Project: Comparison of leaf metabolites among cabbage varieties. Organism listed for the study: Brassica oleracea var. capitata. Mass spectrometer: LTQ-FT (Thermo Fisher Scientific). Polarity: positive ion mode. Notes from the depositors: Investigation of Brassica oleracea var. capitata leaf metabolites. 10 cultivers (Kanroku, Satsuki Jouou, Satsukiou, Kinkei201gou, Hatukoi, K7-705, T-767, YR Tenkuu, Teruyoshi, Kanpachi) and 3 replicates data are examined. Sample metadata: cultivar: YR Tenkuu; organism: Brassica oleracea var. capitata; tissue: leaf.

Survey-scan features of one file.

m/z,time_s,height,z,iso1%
235.180,1715,3.7e5,1,6
235.180,1732,3.8e5,-,-
380.032,1741,1.5e5,1,22
235.176,1772,6.6e4,-,-
235.180,1776,3.7e5,1,23
236.184,1787,8.2e4,-,-
1120.727,1801,5.0e4,-,-
810.373,1804,5.2e4,-,-
266.232,1812,5.0e4,-,-
235.176,1817,6.6e4,-,-
235.180,1819,3.9e5,1,2
1119.724,1819,1.3e5,-,-
236.184,1819,8.3e4,-,-
380.032,1836,1.5e5,1,22
235.176,1836,6.8e4,-,-
810.874,1843,4.4e4,-,-
380.032,1846,1.5e5,-,-
235.180,1850,3.9e5,-,-
236.184,1865,8.5e4,-,-
266.232,1879,5.1e4,-,-
1118.721,1888,2.0e5,-,-
376.042,1904,4.9e4,-,-
235.180,1906,3.8e5,1,22
235.180,1919,3.9e5,-,-
236.184,1927,7.7e4,-,-
377.042,1949,9.2e4,-,-
236.184,1953,7.1e4,-,-
378.039,1953,4.9e4,-,-
469.353,1956,7.5e4,-,-
235.180,1966,3.9e5,1,2
609.269,1968,6.5e4,-,-
378.039,1968,4.7e4,-,-
380.032,1976,1.5e5,-,-
469.353,1982,6.0e4,-,-
235.180,1990,3.8e5,1,22
376.042,1995,5.2e4,-,-
377.041,1997,1.1e5,-,-
266.232,2015,4.4e4,-,-
380.032,2029,1.6e5,-,-
230.248,2035,7.0e4,-,-
236.184,2038,7.8e4,-,-
236.184,2042,9.2e4,-,-
469.353,2050,6.7e4,-,-
378.039,2062,5.3e4,-,-
266.232,2064,4.6e4,-,-
376.042,2072,5.3e4,1,16
380.032,2074,1.7e5,-,-
469.353,2081,6.3e4,-,-
235.180,2089,4.1e5,-,-
380.032,2097,1.7e5,-,-
378.025,2103,7.1e4,-,-
266.232,2103,4.3e4,-,-
235.180,2107,4.2e5,1,8
378.039,2107,5.8e4,-,-
236.184,2120,1.0e5,-,-
235.180,2128,4.5e5,1,21
810.398,2130,5.9e4,-,-
376.042,2130,5.1e4,-,-
469.353,2142,6.4e4,1,45
378.040,2148,5.5e4,-,-
266.232,2158,5.0e4,-,-
235.180,2162,4.1e5,1,22
235.180,2167,4.4e5,-,-
469.353,2179,6.8e4,-,-
236.184,2181,1.0e5,-,-
380.032,2183,1.6e5,-,-
379.038,2183,8.3e4,-,-
266.232,2190,1.5e5,1,17
404.206,2190,1.5e5,-,-
387.180,2190,1.2e5,1,20
995.453,2190,4.2e4,1,48
504.259,2192,6.0e4,1,36
249.206,2192,5.8e4,-,-
476.277,2198,8.0e4,-,-
294.112,2198,4.4e4,-,-
253.091,2200,6.4e4,-,-
253.085,2201,5.8e6,1,17
505.164,2201,1.1e6,1,39
253.081,2201,1.1e6,1,17
861.358,2201,7.0e4,1,46
253.089,2203,1.8e5,1,17
254.085,2203,1.5e5,1,24
505.148,2203,9.9e4,1,39
505.171,2203,9.0e4,1,30
253.078,2203,8.2e4,-,-
294.112,2203,6.4e4,-,-
235.180,2205,4.4e5,-,-
253.077,2205,4.5e4,-,-
469.353,2214,6.1e4,-,-
376.042,2216,4.9e4,-,-
518.324,2217,1.9e5,1,20
235.180,2220,4.5e5,1,20
236.184,2220,9.5e4,-,-
469.353,2222,5.7e4,-,-
378.040,2231,5.1e4,-,-
476.277,2233,8.3e4,1,29
236.184,2240,1.0e5,-,-
378.040,2247,5.6e4,-,-
235.180,2254,4.5e5,-,-
518.324,2254,3.4e5,1,20
378.035,2256,5.8e5,-,-
380.032,2256,1.8e5,1,20
376.042,2256,6.6e4,-,-
469.353,2261,6.1e4,-,-
609.291,2261,5.1e4,-,-
378.040,2269,5.7e4,-,-
266.232,2271,4.5e4,-,-
253.086,2273,4.8e4,-,-
376.042,2281,5.0e4,-,-
380.032,2285,1.8e5,-,-
236.184,2285,8.5e4,-,-
379.038,2291,8.9e4,-,-
235.180,2297,4.5e5,-,-
236.184,2310,9.8e4,-,-
235.176,2318,7.6e4,-,-
1119.725,2320,1.3e5,-,-
235.180,2322,4.6e5,1,23
266.232,2322,4.4e4,-,-
378.039,2328,6.1e4,-,-
376.042,2328,5.4e4,-,-
478.292,2334,7.4e4,1,39
380.032,2339,1.9e5,-,-
469.353,2347,6.5e4,-,-
540.612,2353,1.3e5,-,-
520.339,2357,1.7e5,1,27
376.043,2366,4.8e4,-,-
478.292,2372,1.1e5,-,-
378.039,2374,6.2e4,-,-
1120.728,2374,4.9e4,-,-
338.341,2383,4.4e4,1,37
236.184,2387,1.1e5,-,-
520.339,2396,2.6e5,1,27
376.042,2398,5.5e4,-,-
378.040,2398,5.4e4,-,-
338.341,2407,6.8e4,-,-
236.184,2411,9.9e4,-,-
236.184,2424,1.0e5,-,-
235.180,2430,5.1e5,-,-
432.238,2431,3.7e5,1,23
415.211,2431,3.0e5,1,17
790.242,2431,1.1e5,1,34
1023.485,2431,7.0e4,1,62
846.443,2431,7.0e4,1,54
376.043,2431,5.4e4,-,-
532.290,2433,1.4e5,1,29
415.208,2433,4.1e4,-,-
284.331,2436,1.7e5,1,26
698.535,2438,4.3e4,1,40
284.331,2440,2.1e5,1,21
236.184,2457,8.8e4,-,-
380.032,2464,1.9e5,-,-
236.184,2464,1.1e5,-,-
540.946,2464,1.0e5,-,-
376.042,2468,5.3e4,-,-
609.291,2469,4.6e4,-,-
454.292,2478,1.3e5,1,37
379.038,2481,9.3e4,-,-
779.542,2484,5.5e4,-,-
235.180,2491,4.8e5,-,-
778.538,2491,1.1e5,-,-
381.035,2491,4.3e4,-,-
469.353,2493,6.0e4,-,-
339.345,2493,4.2e4,-,-
339.345,2498,4.7e4,-,-
378.035,2500,6.2e5,-,-
236.184,2500,1.2e5,-,-
235.180,2505,5.2e5,-,-
380.032,2505,1.9e5,-,-
235.176,2505,8.6e4,-,-
338.341,2507,1.6e5,-,-
496.339,2510,1.9e5,1,23
339.345,2512,4.5e4,-,-
469.353,2515,4.9e4,-,-
235.180,2520,4.9e5,1,24
235.180,2531,5.0e5,1,23
379.038,2534,9.3e4,-,-
480.308,2541,4.5e4,-,-
380.032,2545,1.9e5,1,18
469.353,2545,5.2e4,-,-
236.184,2550,1.1e5,-,-
540.946,2550,9.9e4,-,-
236.184,2566,1.0e5,-,-
380.032,2568,2.0e5,-,-
235.180,2574,5.2e5,-,-
522.355,2576,7.1e4,1,26
378.035,2583,6.4e5,-,-
235.180,2583,5.1e5,1,21
469.353,2587,4.3e4,-,-
236.184,2591,1.3e5,-,-
378.035,2593,6.2e5,-,-
380.032,2593,1.9e5,1,17
379.038,2601,9.6e4,-,-
381.035,2601,4.3e4,-,-
609.291,2607,4.6e4,-,-
235.180,2613,5.3e5,-,-
378.035,2626,6.5e5,-,-
380.032,2626,1.9e5,-,-
377.041,2626,1.3e5,-,-
235.180,2632,5.4e5,1,19
380.032,2632,2.0e5,-,-
